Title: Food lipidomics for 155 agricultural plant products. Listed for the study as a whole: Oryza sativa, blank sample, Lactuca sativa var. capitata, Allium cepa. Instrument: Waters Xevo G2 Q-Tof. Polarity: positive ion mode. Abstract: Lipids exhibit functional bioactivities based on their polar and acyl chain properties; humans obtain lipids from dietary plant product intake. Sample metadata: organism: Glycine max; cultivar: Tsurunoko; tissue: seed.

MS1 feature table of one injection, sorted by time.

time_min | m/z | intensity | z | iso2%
1.18 | 237.1463 | 6.1e2 | - | -
1.19 | 195.1032 | 9.0e2 | - | -
1.19 | 251.1869 | 8.8e2 | - | -
1.19 | 244.1582 | 8.7e2 | - | -
1.19 | 271.1532 | 6.8e2 | - | -
1.19 | 297.2048 | 6.3e2 | - | -
1.19 | 255.1921 | 6.2e2 | - | -
1.19 | 255.1590 | 1.2e3 | - | -
1.19 | 115.0771 | 7.9e2 | - | -
1.19 | 281.2452 | 5.5e2 | - | -
1.20 | 269.2505 | 1.0e3 | - | -
1.20 | 253.1469 | 8.3e2 | - | -
1.20 | 211.1015 | 6.9e2 | - | -
1.20 | 272.1482 | 6.3e2 | - | -
1.20 | 181.0875 | 5.4e2 | - | -
1.20 | 293.2114 | 7.7e2 | - | -
1.20 | 286.1575 | 7.0e2 | - | -
1.21 | 246.1707 | 1.0e3 | - | -
1.21 | 225.1117 | 7.4e2 | - | -
1.21 | 278.2151 | 7.2e2 | - | -
1.21 | 227.1683 | 7.2e2 | - | -
1.21 | 227.2041 | 5.8e2 | - | -
1.21 | 169.1243 | 5.8e2 | - | -
1.21 | 235.1361 | 5.4e2 | - | -
1.21 | 147.9324 | 1.8e3 | - | -
1.21 | 262.1633 | 9.6e2 | - | -
1.21 | 283.1497 | 8.3e2 | - | -
1.21 | 234.1349 | 6.4e2 | - | -
1.21 | 269.2390 | 6.0e2 | - | -
1.21 | 281.2422 | 5.9e2 | - | -
1.21 | 265.1440 | 5.5e2 | - | -
1.21 | 146.9846 | 1.5e3 | - | -
1.21 | 139.0533 | 1.1e3 | - | -
1.21 | 223.1341 | 6.9e2 | - | -
1.21 | 225.1509 | 5.5e2 | - | -
1.22 | 171.0999 | 1.3e3 | - | -
1.22 | 288.1796 | 1.1e3 | - | -
1.22 | 239.1332 | 1.1e3 | - | -
1.22 | 197.1181 | 1.0e3 | - | -
1.22 | 247.2263 | 6.0e2 | - | -
1.22 | 193.1445 | 6.0e2 | - | -
1.22 | 269.1376 | 5.9e2 | - | -
1.22 | 188.9606 | 1.2e3 | - | -
1.22 | 274.1667 | 7.6e2 | - | -
1.22 | 229.1108 | 5.8e2 | - | -
1.23 | 311.2990 | 9.9e2 | - | -
1.23 | 286.1697 | 8.4e2 | - | -
1.23 | 318.1930 | 7.1e2 | - | -
1.23 | 170.1298 | 1.7e3 | - | -
1.23 | 293.2092 | 1.2e3 | - | -
1.23 | 391.2880 | 6.0e2 | - | -
1.23 | 134.1196 | 5.7e2 | - | -
1.23 | 237.1494 | 5.5e2 | - | -
1.24 | 171.1500 | 1.2e3 | - | -
1.24 | 241.1425 | 9.4e2 | - | -
1.24 | 269.1742 | 6.7e2 | - | -
1.24 | 230.1456 | 5.5e2 | - | -
1.24 | 193.1473 | 5.4e2 | - | -
1.24 | 262.1660 | 6.8e2 | - | -
1.25 | 253.1434 | 8.5e2 | - | -
1.25 | 201.1131 | 1.2e3 | - | -
1.25 | 171.1486 | 1.2e3 | - | -
1.25 | 213.1509 | 8.3e2 | - | -
1.25 | 225.1037 | 7.0e2 | - | -
1.25 | 167.0709 | 6.3e2 | - | -
1.26 | 171.1526 | 1.3e3 | - | -
1.26 | 157.0847 | 1.3e3 | - | -
1.26 | 294.2065 | 7.2e2 | - | -
1.26 | 317.2063 | 6.9e2 | - | -
1.26 | 129.0935 | 5.6e2 | - | -
1.26 | 181.1232 | 8.4e2 | - | -
1.27 | 316.2871 | 1.1e3 | - | -
1.27 | 146.9818 | 1.1e3 | - | -
1.27 | 241.1467 | 8.2e2 | - | -
1.27 | 243.1189 | 7.4e2 | - | -
1.27 | 257.1385 | 7.2e2 | - | -
1.27 | 267.1304 | 5.5e2 | - | -
1.27 | 239.1299 | 1.6e3 | - | -
1.27 | 111.0818 | 9.9e2 | - | -
1.27 | 153.0920 | 8.7e2 | - | -
1.27 | 139.0449 | 7.8e2 | - | -
1.27 | 246.1733 | 7.7e2 | - | -
1.28 | 147.9316 | 1.9e3 | - | -
1.28 | 260.1504 | 1.5e3 | - | -
1.28 | 273.1742 | 9.0e2 | - | -
1.28 | 155.1029 | 6.3e2 | - | -
1.28 | 137.0911 | 6.2e2 | - | -
1.28 | 185.1185 | 1.3e3 | - | -
1.28 | 260.1464 | 1.2e3 | - | -
1.28 | 127.0771 | 8.7e2 | - | -
1.28 | 227.2005 | 1.0e3 | - | -
1.28 | 150.0284 | 8.1e2 | - | -
1.28 | 199.1706 | 6.7e2 | - | -
1.28 | 251.1628 | 6.0e2 | - | -
1.29 | 188.9582 | 1.1e3 | - | -
1.29 | 143.1061 | 7.4e2 | - | -
1.29 | 267.1701 | 1.9e3 | - | -
1.29 | 167.1049 | 9.6e2 | - | -
1.29 | 223.1326 | 7.1e2 | - | -
1.29 | 150.0256 | 6.4e2 | - | -
1.30 | 281.2473 | 8.5e2 | - | -
1.30 | 246.1289 | 6.3e2 | - | -
1.30 | 129.1036 | 6.0e2 | - | -
1.30 | 215.1272 | 6.0e2 | - | -
1.31 | 364.3200 | 9.9e2 | - | -
1.31 | 223.0918 | 6.3e2 | - | -
1.31 | 130.1630 | 5.5e2 | - | -
1.31 | 193.1441 | 5.5e2 | - | -
1.32 | 301.1396 | 8.6e2 | - | -
1.32 | 211.1022 | 7.5e2 | - | -
1.34 | 259.1874 | 1.9e3 | - | -
1.34 | 139.0499 | 1.2e3 | - | -
1.34 | 274.1679 | 1.1e3 | - | -
1.34 | 225.1137 | 1.1e3 | - | -
1.34 | 255.1946 | 8.5e2 | - | -
1.34 | 109.1004 | 8.0e2 | - | -
1.34 | 209.0790 | 6.5e2 | - | -
1.34 | 272.1474 | 6.1e2 | - | -
1.34 | 237.1530 | 6.0e2 | - | -
1.34 | 251.1846 | 1.0e3 | - | -
1.34 | 285.1690 | 9.2e2 | - | -
1.35 | 127.0743 | 9.5e2 | - | -
1.35 | 311.2919 | 8.3e2 | - | -
1.35 | 283.1572 | 8.0e2 | - | -
1.35 | 702.5397 | 7.6e2 | - | -
1.35 | 468.3047 | 5.9e2 | - | -
1.36 | 267.1634 | 8.3e2 | - | -
1.36 | 272.1869 | 6.4e2 | - | -
1.36 | 211.0919 | 6.1e2 | - | -
1.37 | 195.1021 | 1.1e3 | - | -
1.37 | 271.1515 | 8.4e2 | - | -
1.37 | 239.1316 | 8.3e2 | - | -
1.37 | 213.1502 | 8.2e2 | - | -
1.38 | 245.1406 | 1.0e3 | - | -
1.38 | 127.0772 | 8.3e2 | - | -
1.38 | 297.2454 | 7.0e2 | - | -
1.38 | 150.0287 | 5.6e2 | - | -
1.39 | 694.3884 | 1.5e3 | - | -
1.39 | 253.2173 | 7.2e2 | - | -
1.39 | 257.1402 | 6.0e2 | - | -
1.40 | 137.0954 | 7.6e2 | - | -
1.40 | 251.1939 | 6.9e2 | - | -
1.40 | 246.1642 | 6.4e2 | - | -
1.40 | 273.1791 | 6.3e2 | - | -
1.40 | 113.0608 | 6.1e2 | - | -
1.40 | 151.0969 | 6.1e2 | - | -
1.41 | 185.0816 | 1.1e3 | - | -
1.41 | 195.1362 | 9.0e2 | - | -
1.41 | 213.1411 | 8.8e2 | - | -
1.41 | 281.2386 | 7.3e2 | - | -
1.41 | 271.1568 | 6.5e2 | - | -
1.41 | 167.0716 | 5.9e2 | - | -
1.42 | 247.2244 | 1.2e3 | - | -
1.42 | 272.1933 | 6.5e2 | - | -
1.43 | 123.0812 | 1.5e3 | - | -
1.43 | 171.1446 | 9.5e2 | - | -
1.43 | 197.1534 | 8.0e2 | - | -
1.43 | 185.0781 | 7.3e2 | - | -
1.43 | 391.2845 | 7.3e2 | - | -
1.44 | 157.0859 | 2.1e3 | - | -
1.44 | 241.1453 | 9.6e2 | - | -
1.44 | 169.1216 | 7.8e2 | - | -
1.44 | 165.0881 | 7.0e2 | - | -
1.44 | 269.2456 | 1.5e3 | - | -
1.44 | 179.1062 | 9.1e2 | - | -
1.44 | 129.1043 | 8.0e2 | - | -
1.44 | 281.1346 | 6.1e2 | - | -
1.44 | 283.1467 | 6.0e2 | - | -
1.45 | 211.1341 | 1.9e3 | - | -
1.45 | 288.1801 | 9.0e2 | - | -
1.45 | 318.2011 | 8.1e2 | - | -
1.45 | 318.1846 | 7.4e2 | - | -
1.45 | 193.1466 | 5.6e2 | - | -
1.45 | 190.9583 | 1.3e3 | - | -
1.45 | 229.1446 | 1.3e3 | - | -
1.45 | 171.1025 | 1.3e3 | - | -
1.45 | 199.0980 | 1.2e3 | - | -
1.45 | 260.1546 | 7.7e2 | - | -
1.45 | 223.1348 | 5.9e2 | - | -
1.46 | 149.9329 | 1.7e3 | - | -
1.46 | 167.1070 | 1.1e3 | - | -
1.46 | 333.1850 | 8.9e2 | - | -
1.46 | 153.0919 | 7.5e2 | - | -
1.46 | 391.2794 | 7.4e2 | - | -
1.46 | 119.0928 | 5.5e2 | - | -
1.47 | 288.1753 | 1.9e3 | - | -
1.47 | 213.1124 | 1.2e3 | - | -
1.47 | 227.2023 | 9.8e2 | - | -
1.47 | 234.1309 | 9.2e2 | - | -
1.47 | 267.1206 | 6.9e2 | - | -
1.48 | 255.1581 | 1.0e3 | - | -
1.49 | 179.1456 | 1.1e3 | - | -
1.49 | 187.0967 | 8.3e2 | - | -
1.49 | 228.1325 | 7.0e2 | - | -
1.49 | 290.1606 | 6.7e2 | - | -
1.50 | 311.2904 | 1.2e3 | - | -
1.50 | 272.1479 | 5.5e2 | - | -
1.51 | 195.1389 | 1.2e3 | - | -
1.51 | 244.1541 | 8.3e2 | - | -
1.51 | 195.1218 | 8.0e2 | - | -
1.51 | 335.1972 | 6.5e2 | 1 | -
1.53 | 157.0878 | 1.1e3 | - | -
1.53 | 244.1584 | 1.0e3 | - | -
1.53 | 437.3504 | 9.2e2 | - | -
1.54 | 228.1955 | 1.7e3 | - | -
1.54 | 253.1443 | 9.1e2 | - | -
1.54 | 281.2399 | 6.5e2 | - | -
1.54 | 269.2474 | 1.8e3 | - | -
1.54 | 197.1179 | 1.0e3 | - | -
1.54 | 209.1165 | 6.9e2 | - | -
1.54 | 271.1535 | 6.7e2 | - | -
1.54 | 204.1230 | 6.0e2 | - | -
1.55 | 201.1121 | 1.2e3 | - | -
1.55 | 185.1188 | 9.4e2 | - | -
1.55 | 304.1737 | 8.4e2 | - | -
1.55 | 137.0989 | 5.7e2 | - | -
1.56 | 239.1249 | 9.5e2 | - | -
1.56 | 281.1671 | 7.5e2 | - | -
1.56 | 274.1615 | 6.9e2 | - | -
1.56 | 101.0607 | 6.4e2 | - | -
1.56 | 251.1255 | 6.4e2 | - | -
1.56 | 251.1924 | 6.0e2 | - | -
1.56 | 248.1526 | 5.7e2 | - | -
1.58 | 295.1877 | 1.2e3 | - | -
1.58 | 255.2298 | 7.6e2 | - | -
1.58 | 309.1650 | 7.0e2 | - | -
1.59 | 241.1417 | 9.0e2 | - | -
1.59 | 253.2167 | 6.9e2 | - | -
1.59 | 281.1738 | 5.6e2 | - | -
1.59 | 276.1416 | 5.4e2 | - | -
1.60 | 542.3201 | 1.2e3 | - | -
1.60 | 223.1330 | 7.6e2 | - | -
1.61 | 111.0819 | 8.1e2 | - | -
1.61 | 211.0975 | 7.1e2 | - | -
1.62 | 228.2038 | 1.2e3 | - | -
1.62 | 269.1750 | 8.2e2 | - | -
1.62 | 229.1094 | 5.9e2 | - | -
1.63 | 555.2958 | 1.0e3 | - | -
1.63 | 277.2124 | 9.9e2 | - | -
1.63 | 237.1431 | 8.6e2 | - | -
1.63 | 119.0915 | 7.1e2 | - | -
1.63 | 253.1798 | 6.7e2 | - | -
1.63 | 285.1706 | 6.7e2 | - | -
1.63 | 263.2389 | 6.5e2 | - | -
1.63 | 181.0860 | 6.4e2 | - | -
1.63 | 185.0786 | 6.3e2 | - | -
1.64 | 129.1038 | 7.4e2 | - | -
1.64 | 125.0966 | 7.2e2 | - | -
1.65 | 280.1610 | 1.2e3 | - | -
1.65 | 199.1359 | 9.3e2 | - | -
1.65 | 243.1186 | 7.0e2 | - | -
1.65 | 321.2409 | 6.5e2 | - | -
1.65 | 310.2376 | 6.4e2 | - | -
1.66 | 311.2954 | 1.5e3 | - | -
1.66 | 251.1864 | 7.8e2 | - | -
1.66 | 227.2055 | 7.5e2 | - | -
1.67 | 627.3398 | 1.7e3 | - | -
1.67 | 288.1801 | 9.1e2 | - | -
1.67 | 255.1976 | 6.8e2 | - | -
1.67 | 137.0946 | 6.5e2 | - | -
1.67 | 195.1199 | 5.6e2 | - | -
1.67 | 701.3709 | 1.2e3 | - | -
1.67 | 179.1085 | 1.0e3 | - | -
1.67 | 245.1377 | 7.5e2 | - | -
1.67 | 697.4162 | 6.4e2 | - | -
1.67 | 262.1647 | 6.4e2 | - | -
1.67 | 217.1090 | 5.4e2 | - | -
1.68 | 403.2351 | 1.2e3 | - | -
1.68 | 209.1180 | 8.0e2 | - | -
1.68 | 237.1456 | 6.8e2 | - | -
1.68 | 299.2490 | 6.4e2 | - | -
1.68 | 391.2746 | 5.8e2 | - | -
1.69 | 558.2911 | 2.3e3 | - | -
1.69 | 1039.6627 | 1.3e3 | - | -
1.69 | 187.0963 | 7.6e2 | - | -
1.70 | 215.1286 | 9.0e2 | - | -
1.70 | 239.1635 | 8.4e2 | - | -
1.70 | 324.2887 | 6.6e2 | - | -
1.70 | 251.1612 | 6.2e2 | - | -
1.71 | 205.0810 | 1.0e3 | - | -
1.71 | 275.2578 | 9.3e2 | - | -
1.71 | 658.5033 | 9.2e2 | - | -
1.71 | 197.1565 | 6.8e2 | - | -
1.72 | 199.1701 | 1.2e3 | - | -
1.72 | 623.3907 | 6.4e2 | - | -
1.72 | 223.1370 | 6.1e2 | - | -
1.73 | 538.3463 | 1.5e3 | - | -
1.73 | 129.1025 | 8.7e2 | - | -
1.73 | 237.1564 | 7.4e2 | - | -
1.73 | 302.1988 | 6.7e2 | - | -
1.75 | 500.2742 | 2.0e3 | 1 | -
1.75 | 269.1756 | 8.4e2 | - | -
1.75 | 244.1532 | 8.0e2 | - | -
1.75 | 223.1328 | 7.4e2 | - | -
1.75 | 228.2317 | 6.5e2 | - | -
1.75 | 155.0703 | 6.1e2 | - | -
1.75 | 295.1875 | 5.6e2 | - | -
1.76 | 280.1605 | 7.3e2 | - | -
1.76 | 173.0820 | 5.9e2 | - | -
1.78 | 228.1308 | 7.1e2 | - | -
1.78 | 227.0910 | 6.0e2 | - | -
1.79 | 211.1332 | 2.0e3 | - | -
1.79 | 255.1565 | 1.2e3 | - | -
1.79 | 245.1402 | 7.8e2 | - | -
1.79 | 319.2270 | 6.3e2 | - | -
1.79 | 289.2366 | 2.0e3 | - | -
1.79 | 209.1210 | 8.8e2 | - | -
1.79 | 241.1430 | 8.6e2 | - | -
1.79 | 185.0810 | 7.7e2 | - | -
1.79 | 241.2177 | 6.2e2 | - | -
1.80 | 342.3352 | 2.0e3 | 1 | -
1.80 | 127.0736 | 6.5e2 | - | -
1.80 | 328.2830 | 5.6e2 | - | -
1.80 | 151.1088 | 5.5e2 | - | -
1.80 | 144.9807 | 1.3e3 | - | -
1.80 | 298.2405 | 1.2e3 | - | -
1.80 | 255.1117 | 8.6e2 | - | -
1.80 | 269.1387 | 6.9e2 | - | -
1.80 | 119.0873 | 6.8e2 | - | -
1.80 | 179.1033 | 6.6e2 | - | -
1.80 | 199.0988 | 6.3e2 | - | -
1.81 | 188.9572 | 1.5e3 | - | -
1.81 | 130.1608 | 5.7e2 | - | -
1.81 | 217.1124 | 5.5e2 | - | -
1.81 | 139.0489 | 1.4e3 | - | -
1.81 | 167.1061 | 1.2e3 | - | -
1.81 | 141.0910 | 1.1e3 | - | -
1.81 | 193.1227 | 7.8e2 | - | -
1.81 | 403.2292 | 7.4e2 | - | -
1.81 | 151.1008 | 7.2e2 | - | -
1.82 | 229.1476 | 1.3e3 | - | -
1.82 | 201.1122 | 9.1e2 | - | -
1.82 | 241.1466 | 8.9e2 | - | -
1.82 | 255.2316 | 7.3e2 | - | -
1.82 | 272.1910 | 7.2e2 | - | -
1.82 | 171.1494 | 1.4e3 | - | -
1.82 | 246.1692 | 1.1e3 | - | -
1.82 | 643.3150 | 9.0e2 | - | -
1.82 | 181.1230 | 8.6e2 | - | -
1.82 | 245.1330 | 7.4e2 | - | -
1.82 | 267.1625 | 6.8e2 | - | -
1.82 | 197.1214 | 6.5e2 | - | -
1.82 | 218.1421 | 6.4e2 | - | -
1.82 | 344.2532 | 6.2e2 | - | -
1.82 | 187.0991 | 5.5e2 | - | -
1.83 | 205.0862 | 1.5e3 | 1 | -
1.83 | 314.2687 | 6.7e2 | - | -
1.83 | 280.1642 | 6.6e2 | - | -
1.83 | 234.1387 | 6.4e2 | - | -
1.83 | 169.0831 | 1.9e3 | - | -
1.83 | 311.2935 | 1.8e3 | 1 | -
1.83 | 225.1133 | 1.6e3 | - | -
1.83 | 171.1004 | 1.2e3 | - | -
1.83 | 281.2466 | 7.7e2 | - | -
1.83 | 251.1290 | 7.3e2 | - | -
1.83 | 167.1096 | 6.9e2 | - | -
1.83 | 253.1779 | 6.6e2 | - | -
1.83 | 425.2887 | 8.4e2 | - | -
1.83 | 643.3065 | 5.6e2 | - | -
1.83 | 270.2504 | 5.4e2 | - | -
1.84 | 201.1110 | 9.9e2 | - | -
1.84 | 628.3371 | 1.9e3 | 1 | -
1.84 | 228.1966 | 1.6e3 | - | -
1.84 | 283.2645 | 6.2e2 | - | -
1.84 | 318.1907 | 6.2e2 | - | -
1.84 | 151.0957 | 5.7e2 | - | -
1.84 | 241.1403 | 5.7e2 | - | -
1.85 | 213.1140 | 1.3e3 | - | -
1.85 | 229.1445 | 1.1e3 | - | -
1.85 | 255.2278 | 9.9e2 | - | -
1.85 | 521.3358 | 8.3e2 | - | -
1.85 | 271.1518 | 7.9e2 | - | -
1.85 | 193.1446 | 6.4e2 | - | -
1.85 | 570.4570 | 5.4e2 | - | -
1.85 | 487.2967 | 1.6e3 | 1 | -
1.85 | 190.9569 | 1.0e3 | - | -
1.85 | 199.1711 | 8.1e2 | - | -
1.85 | 213.1521 | 6.9e2 | - | -
1.85 | 545.3425 | 5.8e2 | - | -
1.85 | 316.1791 | 5.6e2 | - | -
1.87 | 262.1573 | 7.0e2 | - | -
1.87 | 299.2551 | 6.2e2 | - | -
1.87 | 111.0839 | 6.1e2 | - | -
1.87 | 173.1192 | 5.5e2 | - | -
1.87 | 193.1181 | 5.5e2 | - | -
1.87 | 187.0943 | 5.4e2 | - | -
1.88 | 201.1156 | 1.1e3 | - | -
1.88 | 672.4238 | 9.2e2 | - | -
1.88 | 179.1105 | 7.2e2 | - | -
1.88 | 275.2572 | 6.9e2 | - | -
1.88 | 129.0993 | 6.7e2 | - | -
1.88 | 262.1705 | 6.3e2 | - | -
1.88 | 532.3574 | 6.2e2 | - | -
1.88 | 285.2421 | 5.9e2 | - | -
1.89 | 190.9607 | 9.8e2 | - | -
1.89 | 169.1219 | 5.5e2 | - | -
1.89 | 260.1491 | 1.4e3 | - | -
1.89 | 211.0943 | 1.0e3 | - | -
1.89 | 274.1637 | 1.0e3 | - | -
1.89 | 199.0964 | 8.0e2 | - | -
